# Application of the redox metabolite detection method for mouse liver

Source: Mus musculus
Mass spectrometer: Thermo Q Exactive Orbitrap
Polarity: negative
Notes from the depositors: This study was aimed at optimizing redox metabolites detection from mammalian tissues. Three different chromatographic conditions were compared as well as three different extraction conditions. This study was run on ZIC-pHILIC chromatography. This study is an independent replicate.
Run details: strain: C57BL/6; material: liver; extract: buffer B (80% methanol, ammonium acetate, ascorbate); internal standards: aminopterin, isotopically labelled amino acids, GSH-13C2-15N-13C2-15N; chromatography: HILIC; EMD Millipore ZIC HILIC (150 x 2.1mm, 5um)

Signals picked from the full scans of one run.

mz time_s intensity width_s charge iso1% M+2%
335.075 580 2.5e4 12 - - -
291.049 580 2.5e4 5 - - -
162.959 580 2.4e4 6 - - -
557.082 580 2.3e4 21 - - -
125.097 580 2.1e4 17 - - -
165.997 580 2.0e4 21 - - -
239.004 580 2.0e4 5 - - -
541.057 580 1.9e4 7 - - -
292.892 580 1.8e4 6 - - -
413.081 581 2.7e4 14 - - -
208.020 581 1.2e5 11 - - -
315.081 581 1.1e5 8 - - -
280.021 581 7.1e4 6 - - -
273.992 581 5.1e4 8 - - -
198.954 581 4.8e4 21 - - -
337.063 581 4.4e4 7 - - -
184.002 581 3.3e4 9 - - -
127.040 581 3.2e4 32 - - -
241.996 581 3.0e4 6 - - -
96.009 581 2.7e4 41 - - -
488.162 581 2.2e4 11 - - -
206.950 581 2.2e4 15 - - -
150.978 581 2.1e4 11 - - -
307.968 581 2.0e4 9 - - -
238.128 581 1.8e4 18 - - -
320.011 582 3.2e4 9 - - -
302.003 582 2.4e4 8 - - -
297.037 582 2.3e4 15 - - -
188.939 583 4.9e4 12 - - -
202.004 583 4.6e4 12 - - -
353.201 583 2.9e4 11 - - -
221.182 583 2.7e4 15 - - -
186.026 583 2.6e4 12 - - -
397.989 583 2.6e4 8 - - -
294.135 583 2.2e4 4 - - -
383.084 583 2.2e4 8 - - -
103.004 583 2.1e4 6 - - -
204.913 583 1.9e4 12 - - -
313.931 584 2.9e4 7 - - -
231.024 584 2.6e4 9 - - -
